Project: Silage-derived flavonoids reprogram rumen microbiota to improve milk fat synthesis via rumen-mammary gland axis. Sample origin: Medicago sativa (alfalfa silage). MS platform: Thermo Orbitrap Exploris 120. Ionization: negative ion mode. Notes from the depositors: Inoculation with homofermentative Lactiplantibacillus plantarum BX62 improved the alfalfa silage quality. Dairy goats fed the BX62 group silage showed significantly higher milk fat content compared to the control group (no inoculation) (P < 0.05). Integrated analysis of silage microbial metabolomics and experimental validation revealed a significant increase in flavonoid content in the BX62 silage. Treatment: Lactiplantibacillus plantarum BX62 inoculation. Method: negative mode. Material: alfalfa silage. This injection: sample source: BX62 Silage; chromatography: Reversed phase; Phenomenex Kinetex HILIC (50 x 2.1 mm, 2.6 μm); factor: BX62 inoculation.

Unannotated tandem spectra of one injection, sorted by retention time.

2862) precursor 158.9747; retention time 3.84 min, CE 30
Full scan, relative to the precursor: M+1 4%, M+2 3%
Product m/z: 100.9332, 101.9333, 158.9748
I: 100, 6, 3

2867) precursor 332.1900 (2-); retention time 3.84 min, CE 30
Product m/z: 75.0084, 83.0502, 85.0292, 87.0449, 113.0240, 212.1378, 213.1382, 231.1489, 301.1719, 301.6738, 308.1801, 308.6818, 316.1772, 316.6789, 317.1806, 322.1770, 322.6784, 323.1835, 332.1907, 427.3217, 457.3294, 489.3558, 533.3098, 545.3091, 546.3160, 603.3495
I: 8, 3, 8, 3, 5, 2, 3, 3, 24, 9, 3, 2, 88, 30, 4, 6, 2, 3, 100, 2, 5, 5, 5, 3, 2, 3

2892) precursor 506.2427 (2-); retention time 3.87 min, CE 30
Product m/z: 113.0240, 121.0290, 131.0348, 153.0193, 165.0559, 193.0506, 283.0233, 284.0314, 285.0396, 314.0424, 329.0650, 330.0688, 337.1651, 340.2621, 384.2526, 402.2622, 454.2380, 463.1013, 463.2390, 463.7462, 470.2311, 470.7329, 471.2339, 485.2383, 485.7384, 486.2431, 487.0823, 506.2460, 622.2582, 823.4406, 825.4190, 923.4617, 927.4871, 953.4679, 954.4679, 955.4800
I: 28, 9, 8, 7, 11, 9, 15, 38, 37, 15, 51, 26, 15, 27, 35, 48, 8, 100, 10, 10, 40, 19, 7, 27, 10, 14, 8, 53, 8, 9, 7, 9, 11, 14, 8, 13

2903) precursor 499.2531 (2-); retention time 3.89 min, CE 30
Product m/z: 106.3922, 113.0239, 119.0343, 143.0343, 145.0504, 157.0133, 163.0608, 205.0704, 404.2137, 455.3156, 477.2377, 477.7424, 478.2469, 478.7487, 479.2504, 631.3850, 793.4329, 811.4445, 812.4474, 813.4507, 835.4379, 853.4548, 854.4578, 855.4586, 939.4912, 940.4929, 957.5018, 958.5039, 959.5045
I: 2, 10, 3, 4, 3, 3, 3, 4, 2, 3, 4, 4, 100, 48, 10, 2, 4, 35, 15, 3, 3, 32, 14, 3, 17, 7, 53, 27, 4

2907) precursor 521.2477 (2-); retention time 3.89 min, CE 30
Product m/z: 111.9438, 113.0238, 128.8396, 140.3741, 152.0117, 196.2740, 219.1075, 224.0662, 240.7506, 325.1998, 329.0662, 354.6157, 399.0934, 439.3151, 478.2470, 478.7501, 479.2430, 499.2505, 499.7534, 501.2386, 794.4268, 811.4419, 812.4413, 853.4637, 854.4638, 957.4973, 958.5052
I: 11, 24, 9, 11, 27, 9, 9, 11, 10, 11, 15, 11, 44, 11, 100, 54, 13, 88, 45, 22, 11, 21, 13, 19, 16, 50, 28

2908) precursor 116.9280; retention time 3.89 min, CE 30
Product m/z: 73.0292, 74.0245, 99.0084, 99.9253, 116.9280
I: 14, 1, 2, 4, 100

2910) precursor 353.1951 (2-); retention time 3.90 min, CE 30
Product m/z: 85.0294, 86.0246, 87.0450, 99.0083, 116.0502, 121.0291, 125.0968, 151.1126, 171.1026, 173.0445, 179.0340, 191.0552, 199.1338, 201.1127, 209.1180, 211.1335, 226.1806, 238.0870, 239.1649, 264.0655, 265.1801, 266.2114, 282.0759, 291.1953, 292.0600, 292.1985, 309.0867, 309.2060, 310.0714, 316.1776, 317.2119, 318.2428, 332.1898, 332.6919, 335.2088, 338.0410
I: 10, 12, 9, 20, 46, 42, 9, 12, 10, 20, 21, 30, 9, 9, 11, 8, 8, 8, 16, 32, 16, 25, 100, 31, 13, 8, 9, 19, 36, 16, 19, 10, 27, 11, 21, 13

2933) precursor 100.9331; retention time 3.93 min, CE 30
Product m/z: 55.0187, 57.0343, 59.0136, 73.0292, 100.9331
I: 1, 1, 2, 5, 100

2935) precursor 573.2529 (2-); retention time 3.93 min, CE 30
Product m/z: 125.0237, 131.0343, 143.0351, 145.0501, 157.0139, 163.0608, 175.0245, 193.0338, 205.0711, 273.1456, 277.0918, 325.0765, 337.1130, 338.1718, 338.6738, 349.1967, 404.1921, 404.6949, 409.1331, 433.7011, 439.3191, 440.3253, 455.3110, 501.3267, 543.2419, 543.7434, 544.2416, 573.2487, 615.3515, 677.3469, 678.3444, 809.3906, 810.3958, 999.4971, 1000.5161, 1087.5520
I: 4, 28, 9, 5, 7, 9, 9, 30, 9, 5, 8, 6, 15, 24, 9, 4, 30, 16, 6, 4, 42, 13, 4, 4, 100, 51, 13, 13, 9, 22, 5, 24, 9, 11, 8, 6

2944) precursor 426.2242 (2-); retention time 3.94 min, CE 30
Product m/z: 90.1635, 96.9607, 99.0084, 100.9331, 101.0240, 113.0240, 115.0034, 116.0713, 116.9281, 117.0188, 119.0347, 157.0133, 209.1543, 251.1640, 278.1380, 309.2057, 327.2162, 367.0868, 404.2104, 404.7122, 405.2166, 408.2752, 437.3030, 439.3193, 440.3226, 441.3255, 631.3834, 762.4167, 793.4329, 794.4376, 809.4298, 810.4344, 811.4449, 812.4485, 813.4494
I: 4, 3, 7, 5, 7, 19, 6, 33, 3, 2, 3, 6, 3, 6, 3, 4, 19, 4, 13, 6, 3, 7, 4, 31, 18, 3, 2, 4, 17, 8, 7, 4, 100, 42, 7

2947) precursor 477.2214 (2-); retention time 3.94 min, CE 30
Product m/z: 101.0240, 103.0033, 103.0396, 113.0240, 115.0395, 131.0344, 133.0138, 143.0343, 163.0605, 175.0239, 193.0345, 194.0378, 205.0709, 247.0814, 338.1719, 338.6732, 339.1747, 433.0916, 439.3195, 440.3232, 477.2279, 501.3190, 677.3510, 678.3538, 679.3568, 749.3704, 865.4172
I: 9, 7, 3, 30, 6, 25, 3, 7, 12, 3, 38, 2, 4, 4, 100, 35, 5, 2, 69, 18, 12, 4, 45, 16, 2, 3, 3

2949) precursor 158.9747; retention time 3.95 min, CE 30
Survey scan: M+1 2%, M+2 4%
Product m/z: 100.9332, 101.9333, 158.9748
I: 100, 6, 3

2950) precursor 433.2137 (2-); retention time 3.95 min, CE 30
Product m/z: 101.0240, 110.0720, 113.0240, 119.0345, 131.0344, 143.0347, 154.0614, 161.0449, 203.0553, 221.0658, 271.1615, 271.6639, 284.0322, 323.0969, 381.2082, 381.7103, 433.2135, 438.3109, 439.3195, 440.3232, 441.3261, 481.3320, 483.3091, 484.3128, 485.3152, 543.3300, 544.3342, 585.3392, 586.3413, 601.3727, 602.3761, 643.3814, 705.3820, 706.3840, 747.3929, 748.3967
I: 42, 3, 15, 8, 3, 4, 5, 13, 3, 10, 12, 5, 3, 5, 7, 3, 19, 4, 85, 25, 2, 3, 100, 30, 3, 33, 10, 8, 3, 11, 4, 4, 13, 5, 10, 5

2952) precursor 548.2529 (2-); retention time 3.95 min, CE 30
Product m/z: 125.0238, 143.0344, 163.0604, 205.0714, 469.3303, 476.2316, 485.2368, 485.7383, 486.2401, 487.3388, 569.3461, 601.3717, 602.3763, 645.3607, 646.3665, 953.4727, 971.4814, 972.4825
I: 9, 7, 3, 5, 4, 3, 100, 46, 10, 6, 2, 8, 2, 12, 4, 4, 9, 4

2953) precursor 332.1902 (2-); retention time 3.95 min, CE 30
Product m/z: 75.0086, 85.0290, 113.0239, 129.0919, 171.1018, 301.1722, 301.6721, 308.1807, 313.2369, 314.2405, 316.1770, 316.6788, 322.1773, 323.1852, 329.2316, 330.2347, 332.1906, 457.3320, 489.3545, 533.3106, 603.3519
I: 7, 9, 6, 4, 8, 26, 10, 4, 26, 8, 87, 33, 6, 4, 26, 7, 100, 6, 5, 5, 4

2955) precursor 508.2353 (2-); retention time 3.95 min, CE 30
Product m/z: 109.0657, 113.0240, 114.0276, 115.0400, 131.0344, 132.0375, 133.0140, 137.0240, 143.0343, 163.0244, 163.0603, 175.0246, 193.0347, 193.0560, 205.0710, 247.0818, 315.0491, 338.1718, 338.6732, 339.1743, 439.3197, 440.3231, 441.3259, 477.2209, 477.7223, 477.8008, 478.2253, 486.2473, 486.7477, 677.3511, 678.3539, 679.3630, 749.3733, 955.4641, 956.4632, 957.4724
I: 5, 33, 4, 6, 31, 3, 3, 8, 11, 3, 19, 5, 53, 4, 5, 6, 12, 100, 66, 17, 52, 27, 4, 28, 27, 3, 10, 6, 6, 45, 29, 7, 4, 8, 5, 4

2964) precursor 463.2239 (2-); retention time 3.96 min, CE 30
Product m/z: 99.0081, 101.0237, 108.0210, 113.0241, 121.0288, 131.0342, 137.0238, 145.0291, 147.0443, 152.0110, 153.0185, 163.0389, 171.1021, 193.0341, 253.0488, 269.0442, 270.0475, 283.0220, 284.0306, 285.0393, 308.2014, 309.2047, 317.1948, 323.1859, 323.6841, 401.2272, 403.2077, 412.2073, 419.2342, 420.1536, 439.3160, 445.2171, 463.2256, 483.3120, 509.0768, 781.4258
I: 6, 8, 5, 16, 5, 4, 51, 16, 5, 45, 10, 9, 3, 3, 5, 83, 13, 6, 8, 8, 16, 4, 8, 5, 5, 4, 4, 5, 6, 5, 6, 6, 100, 5, 15, 4

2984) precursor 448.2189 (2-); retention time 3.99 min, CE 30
Product m/z: 96.9597, 101.0240, 113.0240, 114.0551, 115.0401, 116.9282, 121.0288, 136.0162, 137.0237, 139.0762, 145.0289, 156.8937, 157.0863, 161.0236, 163.0395, 171.1026, 256.9959, 285.0390, 285.2076, 289.2161, 291.2314, 303.2169, 309.2434, 325.0584, 326.0613, 327.0567, 327.2154, 349.2729, 387.2533, 389.2310, 404.2099, 425.1984, 439.3211, 440.3228, 811.4426, 812.4534
I: 37, 2, 8, 2, 2, 2, 12, 2, 32, 8, 47, 3, 5, 2, 8, 2, 6, 13, 3, 15, 19, 9, 3, 100, 34, 13, 5, 12, 3, 14, 2, 3, 8, 3, 17, 8

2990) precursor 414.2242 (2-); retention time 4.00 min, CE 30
Product m/z: 87.0088, 87.0448, 89.0242, 99.0083, 100.9333, 103.0033, 113.0240, 117.0186, 120.0123, 125.0970, 131.0344, 137.0239, 139.1124, 157.0140, 169.1225, 175.0240, 183.1384, 191.0191, 193.0345, 203.0817, 329.0653, 331.0457, 351.0552, 352.0589, 396.2133, 396.7154, 405.2188, 405.7196, 406.2127, 414.2236, 643.2942, 644.2969, 653.4224, 679.4034, 741.4025, 742.4050
I: 2, 21, 2, 3, 4, 1, 9, 2, 1, 1, 1, 5, 1, 1, 3, 3, 2, 1, 6, 2, 1, 1, 16, 2, 4, 2, 3, 1, 1, 100, 10, 4, 2, 1, 8, 3

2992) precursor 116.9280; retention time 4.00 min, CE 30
Product m/z: 73.0292, 74.0245, 99.0085, 99.9254, 116.9280
I: 15, 1, 2, 4, 100

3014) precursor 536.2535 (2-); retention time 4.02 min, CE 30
Product m/z: 113.0239, 131.0347, 139.0034, 143.0341, 163.0609, 205.0709, 469.3297, 485.2380, 485.7389, 487.3398, 489.2378, 489.7419, 495.3474, 498.2446, 498.7461, 499.2469, 513.3549, 514.2418, 514.7450, 520.2381, 520.7415, 536.2521, 601.3724, 627.3668, 645.3610, 671.3746, 891.4722, 935.4546, 953.4711, 954.4727, 955.4693, 971.4809
I: 7, 3, 2, 5, 5, 9, 3, 22, 9, 2, 4, 2, 2, 100, 48, 11, 2, 3, 3, 5, 2, 87, 3, 3, 6, 4, 2, 2, 39, 19, 4, 3

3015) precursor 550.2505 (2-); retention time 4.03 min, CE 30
Product m/z: 115.0396, 119.0357, 121.0290, 125.0237, 143.0349, 152.0103, 163.0612, 205.0718, 247.0830, 397.2019, 485.7396, 486.2408, 486.7423, 487.2446, 489.2389, 489.3555, 490.3602, 498.2447, 498.7462, 499.2468, 507.2426, 513.3559, 536.0725, 601.3736, 603.3727, 627.3754, 645.3569, 647.3687, 671.3732, 935.4855, 953.4717, 954.4774, 955.4802, 956.4681, 973.4929, 997.5007
I: 3, 2, 49, 2, 6, 2, 3, 7, 3, 2, 6, 25, 11, 4, 4, 16, 10, 100, 45, 13, 3, 2, 5, 3, 3, 4, 2, 4, 4, 2, 23, 9, 5, 2, 3, 2

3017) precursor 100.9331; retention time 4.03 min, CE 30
Product m/z: 55.0188, 57.0343, 59.0136, 73.0292, 100.9332
I: 1, 1, 2, 5, 100

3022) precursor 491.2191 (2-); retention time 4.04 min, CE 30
Product m/z: 103.0030, 111.0808, 113.0240, 119.0340, 131.0347, 143.0340, 157.0130, 161.0234, 181.0497, 193.0345, 205.0702, 338.1719, 338.6738, 359.2773, 396.1953, 396.6963, 403.3193, 439.3192, 440.3244, 455.3130, 460.2165, 469.2238, 469.7255, 470.2360, 471.2375, 491.2161, 569.3469, 613.3343, 631.3478, 775.3808, 793.3978, 794.4008, 839.4010, 840.4101, 881.4125, 882.4139
I: 3, 3, 16, 3, 5, 4, 2, 5, 5, 22, 4, 45, 14, 4, 6, 4, 13, 17, 4, 5, 3, 67, 34, 8, 3, 100, 4, 5, 5, 3, 30, 13, 7, 4, 14, 6

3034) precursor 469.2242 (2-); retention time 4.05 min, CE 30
Product m/z: 99.0084, 101.0239, 113.0239, 115.0397, 131.0345, 139.0033, 143.0344, 163.0604, 205.0706, 242.1593, 321.1687, 330.1752, 330.6758, 396.1895, 396.6964, 437.3026, 460.2179, 460.7196, 467.3138, 469.2238, 483.3062, 485.3248, 486.3278, 527.3364, 567.3298, 568.3312, 599.3555, 600.3583, 617.3668, 618.3689, 643.3458, 644.3489, 661.3524, 713.3832, 714.3943, 811.4070
I: 3, 3, 6, 3, 5, 1, 4, 2, 5, 1, 1, 5, 2, 2, 1, 2, 4, 2, 7, 100, 1, 15, 4, 1, 5, 1, 15, 5, 2, 1, 13, 4, 2, 2, 1, 2

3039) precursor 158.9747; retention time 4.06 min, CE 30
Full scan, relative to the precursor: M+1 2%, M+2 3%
Product m/z: 100.9332, 101.9333, 116.9283, 158.9749
I: 100, 6, 2, 3

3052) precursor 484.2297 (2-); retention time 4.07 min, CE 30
Product m/z: 101.0240, 103.0400, 113.0240, 115.0396, 119.0347, 131.0346, 139.0033, 143.0341, 161.0446, 163.0603, 205.0709, 211.1326, 380.1994, 411.1999, 411.7009, 437.3040, 453.2279, 463.2427, 467.3141, 468.3163, 475.2235, 475.7257, 484.2284, 486.3286, 527.3349, 567.3293, 568.3309, 599.3558, 600.3598, 601.3672, 617.3669, 643.3461, 644.3490, 645.3587, 743.4037, 841.4186
I: 6, 1, 5, 2, 2, 2, 1, 3, 1, 2, 4, 1, 2, 2, 1, 2, 1, 1, 5, 1, 3, 2, 100, 2, 1, 3, 1, 12, 4, 1, 2, 12, 4, 1, 1, 1

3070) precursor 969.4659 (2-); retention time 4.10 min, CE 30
Product m/z: 157.0135, 163.0602, 205.0709, 467.3138, 485.3246, 567.3300, 599.3555, 600.3626, 617.3674, 643.3454, 644.3484, 743.3989, 761.4071, 762.4098, 779.4199, 907.4650, 908.4684, 925.4766, 951.4555, 952.4598, 969.4652, 971.4584
I: 1, 1, 1, 1, 2, 2, 4, 1, 1, 11, 2, 1, 4, 1, 1, 9, 3, 1, 2, 1, 100, 1

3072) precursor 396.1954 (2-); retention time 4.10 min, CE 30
Product m/z: 85.0292, 87.0085, 89.0241, 95.0132, 99.0082, 101.0239, 113.0240, 131.0344, 157.0139, 255.1601, 313.2370, 314.2406, 315.1579, 321.1701, 321.6717, 330.1745, 330.6778, 396.1949, 437.3051, 441.3351, 467.3143, 468.3180, 485.3247, 486.3289, 527.3364, 567.3304, 568.3337, 599.3568, 600.3615, 601.3633, 617.3671, 643.3460, 644.3489, 645.3504, 665.3501, 666.3613
I: 8, 1, 5, 1, 2, 2, 4, 1, 1, 1, 2, 1, 1, 1, 1, 2, 1, 100, 1, 1, 4, 1, 11, 3, 1, 4, 1, 9, 3, 1, 2, 8, 3, 1, 2, 1

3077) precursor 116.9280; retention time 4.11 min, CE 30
Product m/z: 73.0292, 74.0245, 99.0084, 99.9254, 116.9280
I: 16, 1, 2, 3, 100

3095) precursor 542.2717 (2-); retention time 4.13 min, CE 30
Product m/z: 113.0241, 115.0395, 119.0342, 131.0341, 139.0028, 143.0345, 145.0503, 157.0135, 163.0602, 163.0760, 205.0706, 211.1331, 229.1427, 231.1593, 247.0808, 327.2149, 329.2314, 483.2563, 505.2499, 505.7542, 506.2538, 533.2633, 542.2698, 615.3854, 641.4018, 795.4510, 821.4656, 941.5073, 942.5114, 943.5090, 949.5059, 967.5218, 968.5261, 969.5291, 1011.5044, 1012.5144
I: 12, 3, 4, 5, 4, 11, 3, 3, 7, 4, 13, 4, 3, 7, 3, 6, 3, 3, 45, 19, 3, 3, 100, 3, 4, 6, 3, 45, 19, 4, 4, 95, 44, 11, 7, 3

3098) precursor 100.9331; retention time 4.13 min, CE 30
Product m/z: 55.0188, 57.0344, 59.0136, 73.0292, 100.9332
I: 1, 1, 2, 3, 100

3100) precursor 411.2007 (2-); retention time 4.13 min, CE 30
Product m/z: 87.0084, 89.0240, 95.0133, 99.0084, 101.0240, 113.0240, 119.0345, 139.0034, 157.0134, 161.0446, 232.1456, 311.2215, 321.1703, 330.1745, 366.2232, 368.2419, 411.2000, 437.3034, 438.3068, 467.3147, 468.3177, 483.3123, 485.3244, 486.3264, 527.3375, 567.3306, 568.3348, 599.3562, 600.3583, 617.3667, 618.3666, 643.3458, 644.3523, 645.3516, 695.3602, 696.3655
I: 1, 5, 1, 3, 7, 5, 2, 1, 1, 1, 1, 2, 1, 1, 1, 1, 100, 2, 1, 5, 2, 1, 8, 2, 1, 4, 1, 8, 3, 2, 1, 12, 4, 1, 2, 1

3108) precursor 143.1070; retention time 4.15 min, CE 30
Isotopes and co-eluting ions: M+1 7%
Product m/z: 143.0698, 143.0770, 143.0836, 143.1071, 143.1368
I: 1, 1, 1, 100, 1

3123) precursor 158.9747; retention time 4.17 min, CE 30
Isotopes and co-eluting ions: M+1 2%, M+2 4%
Product m/z: 100.9332, 101.9333, 158.9748
I: 100, 6, 2

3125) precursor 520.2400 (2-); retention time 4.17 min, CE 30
Product m/z: 113.0240, 115.0400, 152.0105, 153.0188, 169.4535, 190.0777, 195.0652, 251.9215, 278.3610, 301.7909, 359.1758, 362.4214, 399.0923, 404.2105, 439.3223, 470.2510, 477.2395, 477.7412, 478.2461, 488.2899, 498.2445, 498.7424, 503.2995, 520.2433, 809.4286, 810.4297, 851.4420, 937.4825, 938.4772, 939.4863, 955.4923, 956.4857, 957.5106
I: 40, 9, 14, 13, 8, 7, 9, 8, 8, 9, 12, 9, 16, 9, 34, 20, 100, 66, 27, 9, 13, 14, 11, 10, 45, 14, 15, 28, 9, 10, 39, 28, 14

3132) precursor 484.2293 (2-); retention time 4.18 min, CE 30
Product m/z: 101.0240, 113.0240, 115.0394, 119.0346, 131.0342, 139.0030, 143.0346, 163.0605, 205.0707, 380.1996, 411.2014, 437.3044, 453.2301, 462.2340, 462.7361, 463.2387, 463.7401, 467.3145, 468.3176, 475.2237, 475.7245, 484.2285, 486.3250, 567.3291, 581.3391, 599.3560, 600.3580, 617.3646, 643.3459, 644.3471, 779.4174, 780.4222, 781.4240, 907.4681, 908.4716, 909.4700
I: 6, 6, 2, 2, 2, 2, 3, 3, 4, 2, 2, 2, 2, 7, 8, 5, 2, 5, 2, 3, 2, 100, 2, 3, 2, 10, 3, 2, 13, 4, 7, 5, 3, 4, 5, 2

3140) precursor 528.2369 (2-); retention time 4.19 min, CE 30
Product m/z: 113.0239, 205.0712, 247.0818, 381.2081, 412.2080, 412.7093, 454.2379, 454.7389, 469.3309, 476.2317, 476.7333, 485.2377, 485.7394, 486.2436, 486.7434, 487.3387, 488.3404, 506.2420, 506.7437, 507.2450, 507.7450, 519.2509, 519.7454, 569.3423, 601.3708, 602.3761, 645.3609, 646.3651
I: 4, 3, 2, 3, 4, 2, 6, 4, 4, 9, 7, 14, 7, 7, 3, 8, 2, 100, 62, 20, 5, 2, 2, 3, 8, 3, 17, 7

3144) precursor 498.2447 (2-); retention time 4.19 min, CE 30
Product m/z: 113.0241, 119.0345, 134.0468, 143.0340, 145.0498, 157.0134, 187.0968, 205.0710, 404.2105, 404.7129, 477.2395, 477.7411, 478.2452, 647.3759, 791.4154, 809.4292, 810.4324, 811.4402, 851.4400, 852.4421, 937.4764, 938.4783, 939.4863, 955.4863, 956.4891, 957.4934
I: 8, 2, 3, 3, 3, 3, 4, 3, 8, 3, 100, 49, 28, 2, 4, 40, 17, 8, 9, 4, 26, 12, 6, 33, 15, 4

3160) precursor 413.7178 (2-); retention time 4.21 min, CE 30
Product m/z: 87.0085, 87.0449, 89.0241, 96.9595, 99.0085, 101.0240, 101.0606, 113.0240, 117.0188, 139.1122, 157.0132, 163.0235, 175.0239, 183.1380, 191.0189, 193.0341, 269.0436, 299.0538, 313.2375, 351.0552, 352.0580, 370.2580, 404.2121, 404.7147, 413.7177, 559.2358, 573.2499, 585.2496, 643.2941, 644.2991, 651.4069, 725.3683, 726.3715, 740.3942, 741.3981, 783.4077
I: 3, 4, 3, 3, 7, 3, 7, 12, 3, 4, 3, 3, 6, 3, 9, 13, 2, 3, 6, 26, 4, 8, 9, 5, 100, 2, 3, 4, 16, 9, 3, 5, 2, 8, 7, 2
